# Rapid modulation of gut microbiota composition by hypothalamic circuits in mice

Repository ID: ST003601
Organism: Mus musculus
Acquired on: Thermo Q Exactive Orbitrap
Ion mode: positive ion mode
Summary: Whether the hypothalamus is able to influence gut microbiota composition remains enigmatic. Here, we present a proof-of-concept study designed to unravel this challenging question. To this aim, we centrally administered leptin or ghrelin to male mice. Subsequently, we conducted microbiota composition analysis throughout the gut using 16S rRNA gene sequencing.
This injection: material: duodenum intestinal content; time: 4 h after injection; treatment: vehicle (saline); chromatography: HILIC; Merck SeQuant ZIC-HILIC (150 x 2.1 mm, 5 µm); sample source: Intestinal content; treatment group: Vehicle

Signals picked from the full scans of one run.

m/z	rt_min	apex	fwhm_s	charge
316.175	7.95	1.1e6	13	1
110.020	7.95	1.0e6	66	-
182.985	7.95	9.5e5	46	-
206.045	7.95	8.3e5	13	-
138.091	7.95	8.0e5	13	-
146.117	7.95	6.1e5	20	-
79.029	7.95	5.2e5	13	-
109.076	7.95	5.2e5	13	-
185.128	7.95	4.5e5	13	-
141.113	7.95	4.2e5	16	-
105.042	7.95	3.4e5	46	-
211.144	7.95	3.4e5	10	-
473.276	7.95	3.0e5	26	1
425.276	7.95	2.3e5	13	-
122.027	7.95	2.0e5	20	-
546.329	7.95	2.0e5	16	-
102.128	7.95	1.8e5	33	-
208.133	7.95	1.7e5	16	-
79.990	7.95	1.5e5	46	-
143.082	7.95	1.5e5	72	-
172.133	7.95	1.4e5	59	-
197.128	7.95	1.3e5	16	-
111.055	7.95	1.0e5	66	-
150.077	7.95	1.0e5	69	-
106.053	7.95	1.0e5	36	-
96.057	7.95	8.8e4	78	-
491.233	7.95	7.9e4	20	-
112.076	7.95	7.7e4	53	-
93.045	7.95	6.5e4	78	-
141.958	7.95	6.0e4	23	-
445.302	8.00	8.8e5	13	-
350.207	8.00	3.1e5	33	-
155.081	8.00	2.8e5	10	-
120.056	8.00	2.8e5	23	-
598.290	8.00	2.6e5	16	-
85.076	8.00	1.9e5	10	-
152.065	8.00	1.8e5	85	-
197.001	8.00	1.2e5	29	-
206.084	8.00	1.2e5	29	-
139.087	8.00	1.1e5	69	-
67.029	8.00	9.0e4	98	-
209.092	8.00	7.8e4	13	-
222.134	8.00	5.2e4	16	-
304.175	8.06	1.3e6	13	-
304.165	8.06	1.3e6	10	-
130.109	8.06	7.4e5	16	-
433.246	8.06	4.5e5	13	-
83.040	8.06	3.9e5	23	-
408.249	8.06	2.3e5	10	-
83.065	8.06	2.0e5	43	-
415.234	8.06	1.6e5	20	-
224.012	8.06	1.2e5	53	-
83.052	8.06	1.1e5	39	-
138.995	8.06	5.7e4	13	-
384.115	8.11	1.4e6	10	1
413.275	8.11	1.2e6	13	-
794.604	8.11	5.7e5	13	1
792.589	8.11	3.7e5	13	1
346.179	8.11	1.4e5	13	-
768.587	8.17	7.8e5	13	1
387.260	8.17	6.6e5	13	-
389.218	8.17	3.0e5	17	-
174.149	8.17	2.5e5	13	-
394.233	8.23	2.3e5	20	-
140.082	8.23	1.1e5	13	-
431.232	8.23	9.5e4	23	-
399.260	8.28	1.6e6	16	1
772.584	8.28	9.9e5	13	1
116.107	8.28	4.2e5	13	-
800.615	8.28	4.2e5	13	1
477.270	8.28	3.8e5	13	-
167.083	8.34	7.9e5	13	-
84.283	8.34	6.4e5	10	-
744.554	8.34	3.6e5	13	-
184.073	8.34	1.2e5	20	-
734.569	8.39	1.4e6	10	-
346.233	8.39	1.3e6	13	-
336.191	8.39	8.5e5	19	-
374.228	8.39	7.8e5	19	-
60.045	8.39	5.7e5	74	-
443.286	8.39	3.7e5	10	-
429.270	8.44	1.2e6	13	-
530.297	8.44	6.2e5	19	-
425.275	8.50	3.1e5	16	-
138.122	8.55	1.2e6	9	-
173.128	8.55	1.0e6	9	-
417.234	8.55	8.8e5	9	-
104.116	8.55	8.3e5	16	-
209.092	8.55	8.2e5	16	-
104.134	8.55	7.5e5	26	-
407.228	8.55	7.1e5	9	-
320.163	8.55	6.7e5	16	-
417.270	8.55	5.2e5	22	-
463.254	8.55	4.9e5	16	-
75.031	8.55	4.1e5	13	-
477.234	8.55	3.0e5	19	-
83.041	8.55	2.9e5	22	-
92.001	8.55	2.3e5	32	-
419.229	8.55	2.2e5	22	-
314.207	8.55	2.0e5	29	-
360.191	8.60	1.4e6	16	-
159.113	8.60	1.4e6	13	-
240.102	8.60	1.2e6	13	-
385.244	8.60	1.0e6	19	-
456.281	8.60	6.3e5	13	-
70.065	8.60	3.7e5	22	-
85.028	8.60	2.3e5	22	-
366.202	8.65	1.7e6	10	-
118.065	8.65	1.5e6	20	-
144.982	8.65	1.2e6	29	-
74.096	8.65	1.1e6	32	-
555.309	8.65	1.1e6	10	-
326.207	8.65	1.1e6	16	-
504.281	8.65	9.3e5	22	-
360.212	8.65	7.8e5	22	-
182.985	8.65	7.4e5	35	-
146.980	8.65	5.8e5	32	-
112.051	8.65	5.5e5	10	-
811.667	8.65	4.7e5	16	-
142.123	8.65	4.4e5	23	-
444.281	8.65	2.8e5	26	-
128.107	8.65	2.0e5	16	-
295.165	8.71	1.4e6	10	-
302.149	8.71	1.2e6	13	-
813.683	8.71	9.1e5	13	1
518.281	8.71	8.4e5	13	-
231.170	8.71	5.3e5	10	-
569.365	8.71	5.2e5	13	-
393.213	8.71	4.3e5	16	-
587.282	8.71	3.6e5	16	-
472.313	8.71	3.0e5	13	-
759.633	8.71	2.4e5	13	-
86.060	8.71	2.3e5	26	-
306.279	8.71	1.3e5	78	-
490.269	8.71	1.0e5	36	-
359.228	8.76	1.7e6	20	-
312.191	8.76	1.3e6	13	-
345.213	8.76	1.0e6	13	-
731.605	8.76	6.4e5	13	-
141.123	8.76	5.8e5	13	-
146.123	8.76	5.6e5	16	-
522.328	8.76	4.6e5	16	-
445.265	8.76	4.0e5	16	-
140.125	8.76	3.9e5	19	-
200.164	8.76	2.9e5	26	-
205.119	8.76	2.0e5	23	-
115.087	8.76	2.0e5	23	-
148.043	8.76	1.8e5	16	-
334.176	8.76	1.8e5	13	-
442.265	8.82	1.7e6	13	-
150.077	8.82	1.3e6	13	-
286.176	8.82	1.2e6	13	-
415.255	8.82	1.1e6	16	-
114.091	8.82	7.3e5	16	-
235.111	8.82	4.8e5	16	-
431.250	8.82	4.4e5	13	-
147.115	8.82	4.3e5	16	-
330.202	8.82	3.4e5	16	-
350.174	8.82	3.3e5	10	-
405.215	8.82	2.4e5	35	-
457.247	8.82	1.9e5	20	-
158.117	8.82	1.8e5	26	-
268.118	8.82	1.6e5	16	-
125.071	8.82	1.1e5	20	-
144.081	8.87	1.4e6	16	-
560.308	8.87	1.1e6	16	1
126.066	8.87	9.0e5	20	-
130.109	8.87	5.0e5	23	-
88.076	8.87	4.9e5	26	-
132.138	8.87	4.7e5	13	-
474.292	8.87	2.8e5	20	-
391.200	8.87	2.5e5	13	-
70.065	8.87	2.3e5	13	-
786.438	8.87	1.8e5	13	-
364.188	8.87	1.6e5	23	-
124.059	8.87	1.6e5	75	-
192.102	8.87	1.3e5	10	-
354.336	8.87	1.3e5	81	-
69.045	8.87	1.0e5	29	-
197.128	8.87	1.0e5	20	-
83.050	8.87	8.2e4	39	-
417.234	8.92	1.6e6	13	-
480.344	8.92	9.0e5	10	-
456.281	8.92	6.1e5	13	-
184.072	8.92	4.3e5	29	-
112.076	8.92	3.9e5	20	-
678.418	8.92	2.2e5	13	-
306.148	8.92	1.9e5	13	-
352.187	8.92	1.8e5	10	-
760.422	8.92	1.8e5	13	-
186.112	8.92	1.5e5	20	-
83.069	8.92	8.0e4	29	-
550.386	8.98	8.3e5	10	-
223.108	8.98	5.8e5	10	-
659.339	8.98	2.9e5	20	1
171.149	8.98	2.8e5	33	-
430.265	9.03	5.3e5	13	1
433.265	9.03	4.1e5	13	-
134.117	9.03	3.9e5	16	-
377.185	9.03	2.1e5	13	-
